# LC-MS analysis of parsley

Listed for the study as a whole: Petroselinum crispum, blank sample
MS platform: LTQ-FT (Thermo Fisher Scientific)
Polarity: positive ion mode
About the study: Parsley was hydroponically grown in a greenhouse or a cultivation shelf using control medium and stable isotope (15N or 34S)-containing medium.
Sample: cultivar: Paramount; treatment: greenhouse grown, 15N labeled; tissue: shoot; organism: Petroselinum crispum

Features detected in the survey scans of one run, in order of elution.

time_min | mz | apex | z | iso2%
65.45 | 631.332 | 3.6e4 | - | -
65.45 | 325.237 | 2.5e4 | - | -
65.45 | 469.278 | 2.4e4 | - | -
65.45 | 487.289 | 2.0e4 | - | -
65.45 | 343.295 | 1.3e4 | - | -
65.56 | 1005.477 | 5.1e4 | 1 | 16
65.56 | 811.242 | 1.8e4 | - | -
65.79 | 657.270 | 1.3e4 | - | -
66.03 | 929.444 | 5.5e4 | - | -
66.10 | 1039.516 | 1.6e4 | - | -
66.17 | 977.476 | 1.8e4 | - | -
66.39 | 319.297 | 1.6e5 | - | -
66.39 | 1037.497 | 1.4e4 | 1 | -
66.39 | 1029.057 | 1.3e4 | 2 | -
66.46 | 1019.489 | 9.5e4 | 1 | -
66.46 | 667.237 | 3.3e4 | 1 | -
66.46 | 1028.795 | 1.4e4 | - | -
66.60 | 322.186 | 1.4e4 | - | -
66.66 | 819.434 | 1.7e4 | - | -
66.66 | 301.216 | 1.7e4 | - | -
66.91 | 541.133 | 1.9e4 | 1 | -
66.91 | 1028.806 | 1.2e4 | - | -
67.06 | 931.474 | 4.7e4 | - | -
67.06 | 607.348 | 1.5e4 | - | -
67.12 | 769.400 | 4.4e4 | 1 | -
67.18 | 957.439 | 4.4e4 | 1 | 20
67.18 | 857.417 | 2.7e4 | - | -
67.18 | 840.459 | 2.0e4 | - | -
67.18 | 787.410 | 2.0e4 | 1 | -
67.24 | 822.447 | 5.7e4 | 1 | 16
67.24 | 199.988 | 1.8e4 | - | -
67.30 | 1029.559 | 1.5e4 | - | -
67.44 | 1029.300 | 1.6e4 | - | -
67.51 | 856.452 | 2.6e4 | - | -
67.51 | 821.416 | 1.6e4 | - | -
67.51 | 1371.757 | 1.2e4 | - | -
67.65 | 991.495 | 5.3e4 | 1 | -
67.73 | 843.445 | 5.4e4 | 1 | -
67.80 | 207.065 | 1.3e4 | - | -
67.80 | 380.227 | 1.2e4 | - | -
67.86 | 341.181 | 2.4e4 | - | -
68.00 | 1029.048 | 2.0e4 | - | -
68.00 | 710.421 | 1.4e4 | - | -
68.07 | 622.364 | 6.4e4 | 1 | 19
68.07 | 578.339 | 6.1e4 | 1 | 13
68.07 | 666.391 | 4.8e4 | 1 | -
68.15 | 446.260 | 1.5e5 | 1 | 8
68.15 | 490.285 | 1.3e5 | 1 | 12
68.15 | 534.312 | 6.2e4 | 1 | -
68.22 | 429.232 | 1.4e4 | - | -
68.32 | 402.233 | 8.1e4 | 1 | -
68.36 | 329.281 | 2.1e4 | - | -
68.36 | 385.206 | 1.8e4 | - | -
68.49 | 262.216 | 1.3e4 | - | -
68.64 | 1011.255 | 2.6e4 | 2 | -
68.69 | 1348.671 | 9.6e4 | - | -
68.69 | 1011.507 | 3.9e4 | 2 | -
68.74 | 587.243 | 4.2e4 | 1 | -
68.74 | 1011.004 | 1.5e4 | - | -
68.97 | 1035.520 | 1.4e4 | - | -
69.16 | 903.409 | 3.7e4 | - | -
69.16 | 668.386 | 2.8e4 | 1 | -
69.16 | 651.359 | 1.4e4 | - | -
69.22 | 262.216 | 4.4e4 | 1 | -
69.22 | 280.227 | 4.3e4 | 1 | -
69.28 | 957.489 | 8.7e4 | 1 | -
69.28 | 1065.529 | 1.8e4 | 1 | -
69.44 | 301.216 | 2.0e4 | 1 | -
69.92 | 597.326 | 5.3e4 | 1 | -
69.92 | 579.315 | 3.7e4 | 1 | -
69.92 | 637.316 | 3.3e4 | 1 | -
69.92 | 653.293 | 2.4e4 | 1 | -
70.00 | 632.364 | 6.8e4 | 1 | -
70.00 | 650.374 | 1.8e4 | 1 | -
70.14 | 1104.031 | 6.9e4 | 2 | -
70.21 | 1103.778 | 5.8e4 | 2 | -
70.21 | 1103.530 | 2.9e4 | - | -
70.27 | 552.251 | 3.0e4 | - | -
70.42 | 455.383 | 1.9e4 | - | -
70.42 | 291.195 | 1.6e4 | - | -
70.42 | 273.253 | 1.2e4 | - | -
70.49 | 394.223 | 2.3e4 | - | -
70.49 | 250.177 | 1.4e4 | - | -
70.58 | 957.488 | 7.4e4 | 1 | -
70.58 | 245.081 | 1.8e4 | - | -
70.66 | 315.231 | 2.2e4 | - | -
70.98 | 287.091 | 2.2e4 | - | -
71.05 | 135.117 | 3.8e4 | - | -
71.14 | 359.261 | 1.3e4 | - | -
71.22 | 587.242 | 8.9e4 | 1 | -
71.46 | 731.268 | 1.9e4 | - | -
71.54 | 264.086 | 3.2e4 | - | -
71.54 | 942.349 | 2.7e4 | - | -
71.54 | 713.257 | 2.5e4 | - | -
71.61 | 203.179 | 2.2e4 | - | -
71.74 | 463.103 | 1.6e4 | - | -
71.82 | 225.097 | 4.5e4 | - | -
71.86 | 1381.201 | 1.7e4 | - | -
71.86 | 358.368 | 1.4e4 | - | -
71.86 | 364.557 | 1.3e4 | - | -
71.90 | 258.076 | 6.1e4 | - | -
71.90 | 433.091 | 4.4e4 | 1 | -
71.90 | 372.542 | 2.9e4 | - | -
71.90 | 376.287 | 1.9e4 | - | -
71.90 | 285.035 | 1.9e4 | - | -
71.90 | 450.119 | 1.3e4 | - | -
71.96 | 659.363 | 1.2e5 | 1 | -
71.96 | 497.310 | 7.5e4 | 1 | -
71.96 | 515.320 | 6.0e4 | 1 | -
71.96 | 715.330 | 3.7e4 | - | -
71.96 | 699.353 | 3.5e4 | - | -
72.03 | 353.268 | 9.2e4 | 1 | -
72.30 | 336.252 | 1.6e4 | - | -
72.37 | 283.206 | 1.8e4 | - | -
72.44 | 198.185 | 1.7e4 | - | -
72.44 | 1047.522 | 1.4e4 | - | -
72.44 | 301.216 | 1.4e4 | - | -
72.55 | 845.450 | 1.4e4 | - | -
72.65 | 959.505 | 2.6e4 | - | -
72.65 | 587.242 | 2.2e4 | - | -
72.78 | 425.136 | 1.2e5 | 1 | 10
72.78 | 432.238 | 6.7e4 | 1 | -
72.78 | 418.222 | 5.9e4 | 1 | -
72.78 | 489.230 | 2.7e4 | - | -
72.78 | 722.427 | 2.3e4 | 1 | -
72.78 | 267.123 | 1.3e4 | - | -
72.83 | 795.333 | 4.1e4 | 1 | 23
72.83 | 285.133 | 4.1e4 | - | -
72.83 | 409.162 | 3.4e4 | 1 | -
72.83 | 488.264 | 2.9e4 | - | -
72.83 | 330.337 | 1.3e4 | - | -
72.89 | 209.081 | 8.7e4 | 1 | -
72.94 | 445.233 | 1.9e4 | - | -
73.02 | 266.232 | 2.0e5 | 1 | -
73.02 | 249.206 | 1.5e5 | 1 | -
73.02 | 271.187 | 2.2e4 | - | -
73.09 | 615.405 | 7.9e4 | 1 | -
73.09 | 287.161 | 1.3e4 | - | -
73.15 | 519.200 | 3.3e4 | - | -
73.15 | 163.075 | 1.4e4 | - | -
73.20 | 990.599 | 6.7e4 | 1 | -
73.20 | 491.299 | 4.8e4 | - | -
73.20 | 639.257 | 3.7e4 | - | -
73.20 | 995.554 | 3.5e4 | - | -
73.20 | 307.227 | 1.7e4 | - | -
73.20 | 493.305 | 1.5e4 | - | -
73.25 | 525.246 | 6.7e4 | - | -
73.31 | 509.271 | 7.3e4 | - | -
73.37 | 694.401 | 6.6e4 | 1 | -
73.41 | 253.116 | 1.9e4 | - | -
73.45 | 442.015 | 3.9e4 | - | -
73.45 | 253.134 | 1.5e4 | - | -
73.51 | 250.709 | 4.8e4 | - | -
73.51 | 776.210 | 4.7e4 | - | -
73.56 | 812.485 | 6.1e4 | - | -
73.56 | 255.507 | 4.3e4 | - | -
73.56 | 253.158 | 2.0e4 | - | -
73.67 | 477.273 | 8.2e4 | - | -
73.67 | 513.252 | 6.2e4 | - | -
73.78 | 768.459 | 1.4e5 | 1 | 21
73.99 | 365.191 | 3.7e4 | - | -
74.03 | 689.394 | 2.0e4 | - | -
74.09 | 277.179 | 6.5e4 | 1 | -
74.09 | 262.143 | 2.3e4 | - | -
74.22 | 514.255 | 1.3e4 | - | -
74.28 | 260.177 | 2.7e4 | - | -
74.28 | 271.060 | 1.6e4 | - | -
74.33 | 521.341 | 7.0e4 | 1 | -
74.33 | 645.368 | 3.8e4 | 1 | -
74.33 | 504.316 | 3.2e4 | 1 | -
74.33 | 306.232 | 1.6e4 | - | -
74.33 | 292.216 | 1.4e4 | - | -
74.33 | 198.185 | 1.3e4 | - | -
74.54 | 387.180 | 3.6e4 | 1 | -
74.59 | 317.210 | 1.7e4 | - | -
74.59 | 404.206 | 1.6e4 | - | -
74.64 | 601.343 | 5.0e4 | 1 | -
74.97 | 557.316 | 5.8e4 | 1 | -
74.97 | 485.275 | 1.4e4 | - | -
75.09 | 615.404 | 2.5e4 | 1 | -
75.09 | 713.257 | 2.4e4 | - | -
75.14 | 577.312 | 1.8e4 | 1 | -
75.14 | 572.356 | 1.5e4 | - | -
75.30 | 519.320 | 1.2e5 | 1 | -
75.30 | 352.248 | 2.9e4 | - | -
75.39 | 513.290 | 6.2e4 | 1 | -
75.47 | 569.257 | 2.9e4 | - | -
75.47 | 341.250 | 2.6e4 | - | -
75.47 | 607.162 | 2.0e4 | - | -
75.52 | 334.128 | 9.2e4 | - | -
75.52 | 603.184 | 5.8e4 | - | -
75.58 | 620.213 | 3.6e4 | - | -
75.58 | 329.289 | 1.3e4 | - | -
75.65 | 622.632 | 8.9e4 | 2 | -
75.65 | 203.034 | 6.6e4 | - | -
75.65 | 284.212 | 5.0e4 | - | -
75.65 | 599.634 | 4.0e4 | - | -
75.65 | 355.579 | 2.5e4 | - | -
75.65 | 287.043 | 1.6e4 | - | -
75.65 | 287.215 | 1.5e4 | - | -
75.73 | 735.190 | 2.1e5 | 2 | -
75.73 | 477.606 | 1.7e5 | 2 | -
75.73 | 592.150 | 1.1e5 | 2 | -
75.73 | 328.118 | 9.8e4 | - | -
75.73 | 525.231 | 8.6e4 | - | -
75.73 | 878.232 | 8.1e4 | - | -
75.73 | 509.256 | 7.0e4 | - | -
75.73 | 304.118 | 6.4e4 | - | -
75.73 | 469.622 | 2.9e4 | - | -
75.73 | 487.275 | 2.5e4 | - | -
75.73 | 381.243 | 1.5e4 | - | -
75.78 | 517.186 | 8.9e4 | - | -
75.78 | 469.264 | 8.3e4 | - | -
75.78 | 751.233 | 4.3e4 | - | -
75.78 | 287.060 | 3.9e4 | - | -
75.78 | 287.036 | 1.5e4 | - | -
75.84 | 665.348 | 7.8e4 | 1 | -
75.84 | 625.358 | 7.4e4 | 1 | -
75.84 | 711.245 | 5.3e4 | - | -
75.84 | 355.076 | 4.5e4 | - | -
75.84 | 287.131 | 2.2e4 | - | -
75.90 | 678.406 | 3.4e4 | - | -
76.01 | 607.347 | 1.0e5 | 1 | -
76.01 | 358.368 | 1.5e4 | - | -
76.10 | 449.253 | 3.8e4 | - | -
76.19 | 425.238 | 9.5e4 | 1 | -
76.19 | 443.248 | 4.0e4 | - | -
76.19 | 481.205 | 2.0e4 | - | -
76.23 | 679.389 | 9.8e4 | 1 | -
76.23 | 355.284 | 2.8e4 | - | -
76.29 | 696.415 | 1.7e5 | 1 | -
76.29 | 517.335 | 1.4e4 | - | -
76.51 | 1381.215 | 2.0e4 | - | -
76.57 | 220.169 | 8.8e4 | - | -
76.57 | 262.193 | 8.7e4 | - | -
76.57 | 440.327 | 4.6e4 | - | -
76.57 | 221.154 | 1.7e4 | - | -
76.68 | 381.212 | 6.8e4 | - | -
76.68 | 715.274 | 4.8e4 | 1 | -
76.73 | 399.222 | 4.7e4 | - | -
76.86 | 407.342 | 1.8e4 | - | -
76.86 | 223.096 | 1.5e4 | - | -
77.00 | 746.279 | 1.2e4 | - | -
77.07 | 373.357 | 2.1e4 | - | -
77.07 | 233.166 | 1.9e4 | - | -
77.14 | 187.182 | 1.5e5 | 1 | -
77.22 | 529.277 | 2.5e4 | 1 | -
77.22 | 545.252 | 2.5e4 | - | -
77.22 | 329.005 | 1.6e4 | - | -
77.28 | 372.223 | 1.2e5 | 1 | 6
77.28 | 489.284 | 9.4e4 | 1 | -
77.28 | 355.196 | 5.6e4 | 1 | -
77.28 | 524.322 | 4.8e4 | 1 | -
77.28 | 327.008 | 1.8e4 | - | -
77.28 | 265.146 | 1.8e4 | - | -
77.28 | 337.186 | 1.4e4 | - | -
77.32 | 373.128 | 2.2e4 | - | -
77.37 | 1114.034 | 9.9e4 | - | -
77.37 | 1113.784 | 5.6e4 | - | -
77.37 | 490.206 | 2.6e4 | - | -
77.37 | 1113.540 | 2.2e4 | - | -
77.42 | 599.409 | 1.7e5 | 1 | -
77.42 | 207.086 | 2.8e4 | - | -
77.54 | 301.215 | 1.5e4 | - | -
77.61 | 327.271 | 3.2e4 | - | -
77.76 | 696.416 | 2.2e4 | - | -
77.82 | 274.193 | 1.6e4 | - | -
77.88 | 506.332 | 1.4e5 | 1 | -
77.88 | 489.310 | 5.5e4 | 1 | -
77.88 | 549.372 | 2.5e4 | - | -
77.93 | 471.294 | 6.6e4 | 1 | -
78.05 | 434.254 | 3.3e4 | - | -
78.05 | 417.227 | 3.2e4 | - | -
78.05 | 269.117 | 2.7e4 | - | -
78.05 | 261.111 | 2.0e4 | - | -
78.05 | 565.155 | 2.0e4 | - | -
78.05 | 226.143 | 1.9e4 | - | -
78.12 | 168.078 | 1.7e4 | - | -
78.19 | 268.154 | 1.3e4 | - | -
78.27 | 478.292 | 5.5e4 | - | -
78.27 | 652.157 | 2.7e4 | - | -
78.34 | 329.287 | 1.3e4 | - | -
78.45 | 441.273 | 3.4e4 | - | -
78.45 | 495.320 | 3.4e4 | - | -
78.54 | 358.367 | 2.2e4 | - | -
78.54 | 275.199 | 1.5e4 | - | -
78.72 | 381.203 | 1.4e5 | 1 | -
78.72 | 739.417 | 1.3e5 | 1 | -
78.72 | 734.464 | 7.1e4 | 1 | -
78.72 | 397.177 | 6.9e4 | 1 | -
78.72 | 373.201 | 2.6e4 | - | -
78.72 | 390.264 | 2.3e4 | - | -
78.72 | 717.435 | 2.1e4 | - | -
78.72 | 408.238 | 1.8e4 | - | -
78.72 | 770.344 | 1.6e4 | - | -
78.77 | 357.206 | 9.1e4 | 1 | -
78.77 | 755.393 | 2.0e4 | - | -
78.77 | 404.281 | 1.8e4 | - | -
78.77 | 271.060 | 1.7e4 | - | -
78.77 | 379.188 | 1.5e4 | - | -
78.83 | 314.341 | 2.1e4 | - | -
78.88 | 599.408 | 2.6e4 | - | -
79.02 | 435.274 | 4.1e4 | - | -
79.02 | 233.166 | 3.6e4 | - | -
79.18 | 374.362 | 3.7e4 | 1 | -
79.24 | 521.264 | 1.8e4 | - | -
79.28 | 352.248 | 2.2e4 | - | -
79.33 | 637.380 | 1.1e5 | 1 | 7
79.33 | 331.284 | 7.2e4 | 1 | -
79.33 | 693.344 | 2.8e4 | - | -
79.39 | 493.337 | 7.1e4 | 1 | -
79.39 | 475.326 | 4.5e4 | 1 | -
79.39 | 677.371 | 3.0e4 | - | -
79.47 | 301.216 | 5.8e4 | 1 | -
79.56 | 957.573 | 4.7e4 | - | -
79.56 | 478.294 | 4.0e4 | - | -
79.56 | 283.206 | 1.4e4 | - | -
79.64 | 485.287 | 2.2e4 | - | -
79.95 | 317.210 | 2.2e4 | - | -
79.95 | 872.464 | 2.1e4 | - | -
80.38 | 469.357 | 1.8e5 | 1 | -
80.38 | 276.209 | 1.5e4 | - | -
80.45 | 520.340 | 3.9e4 | - | -
80.45 | 234.185 | 3.2e4 | - | -
80.50 | 332.279 | 2.1e4 | - | -
80.57 | 266.232 | 3.2e4 | - | -
80.65 | 256.227 | 1.6e4 | - | -
80.73 | 520.279 | 5.1e4 | - | -
80.98 | 497.310 | 2.0e5 | 1 | -
80.98 | 353.268 | 1.7e5 | 1 | -
80.98 | 515.321 | 1.1e5 | 1 | -
80.98 | 483.321 | 4.3e4 | - | -
80.98 | 553.278 | 3.6e4 | 1 | -
80.98 | 537.302 | 2.7e4 | - | -
81.11 | 327.232 | 1.2e5 | 1 | -
81.11 | 362.268 | 2.4e4 | - | -
81.11 | 489.300 | 1.8e4 | - | -
81.17 | 432.226 | 9.1e4 | 1 | 12
81.17 | 415.199 | 1.9e4 | - | -
81.27 | 201.198 | 1.0e5 | 1 | -
81.27 | 672.416 | 7.9e4 | 1 | -
81.27 | 655.390 | 3.1e4 | 1 | -
81.32 | 459.225 | 3.9e4 | 1 | -
81.45 | 371.173 | 3.0e4 | - | -
81.45 | 388.199 | 2.5e4 | - | -
81.70 | 904.526 | 1.8e4 | - | -
81.77 | 455.290 | 1.8e4 | - | -
81.85 | 1041.665 | 9.5e4 | 1 | -
81.85 | 543.317 | 1.7e4 | - | -
81.94 | 520.340 | 9.4e4 | - | -
82.02 | 350.269 | 1.8e4 | - | -
82.09 | 759.564 | 4.6e4 | - | -
82.09 | 504.324 | 2.7e4 | 1 | -
82.09 | 359.261 | 2.4e4 | - | -
82.09 | 550.336 | 2.0e4 | - | -
82.09 | 237.185 | 1.6e4 | - | -
82.09 | 315.195 | 1.3e4 | - | -
82.09 | 785.575 | 1.3e4 | - | -
82.16 | 327.271 | 6.8e4 | 1 | -
82.16 | 283.205 | 4.8e4 | 1 | -
82.16 | 315.231 | 4.3e4 | 1 | -
82.16 | 249.206 | 4.0e4 | 1 | -
82.16 | 345.282 | 4.0e4 | 1 | -
82.16 | 515.321 | 2.8e4 | - | -
82.16 | 353.268 | 2.3e4 | - | -
82.16 | 198.185 | 1.9e4 | - | -
82.16 | 392.286 | 1.3e4 | - | -
82.23 | 517.185 | 2.1e5 | 1 | -
82.23 | 785.426 | 2.0e5 | 1 | 16
82.23 | 193.086 | 1.5e5 | 1 | -
82.23 | 341.250 | 5.3e4 | 1 | -
82.23 | 487.296 | 4.5e4 | 1 | -
82.23 | 532.350 | 3.3e4 | - | -
82.23 | 652.158 | 2.8e4 | - | -
82.23 | 565.153 | 1.9e4 | - | -
82.23 | 679.464 | 1.8e4 | - | -
82.23 | 687.499 | 1.7e4 | - | -
82.23 | 329.287 | 1.7e4 | - | -
82.23 | 301.216 | 1.7e4 | - | -
82.23 | 607.169 | 1.6e4 | - | -
82.23 | 519.113 | 1.4e4 | - | -
82.31 | 204.102 | 1.6e5 | 1 | -
82.31 | 728.269 | 6.6e4 | 1 | -
82.31 | 376.288 | 6.2e4 | 1 | -
82.31 | 343.266 | 5.6e4 | 1 | -
82.31 | 372.228 | 3.0e4 | - | -
82.31 | 252.123 | 2.7e4 | - | -
82.31 | 687.493 | 2.3e4 | - | -
82.31 | 181.086 | 2.3e4 | - | -
82.38 | 373.237 | 5.0e4 | - | -
82.38 | 355.226 | 2.4e4 | - | -
82.38 | 760.569 | 1.8e4 | - | -
82.38 | 582.363 | 1.5e4 | - | -
82.46 | 247.182 | 1.1e5 | 1 | -
82.46 | 305.102 | 1.4e4 | - | -
82.68 | 730.436 | 3.5e4 | 1 | -
82.68 | 674.411 | 2.8e4 | - | -
82.68 | 533.347 | 1.5e4 | - | -
82.85 | 235.169 | 1.3e4 | - | -
82.91 | 887.489 | 4.0e4 | - | -
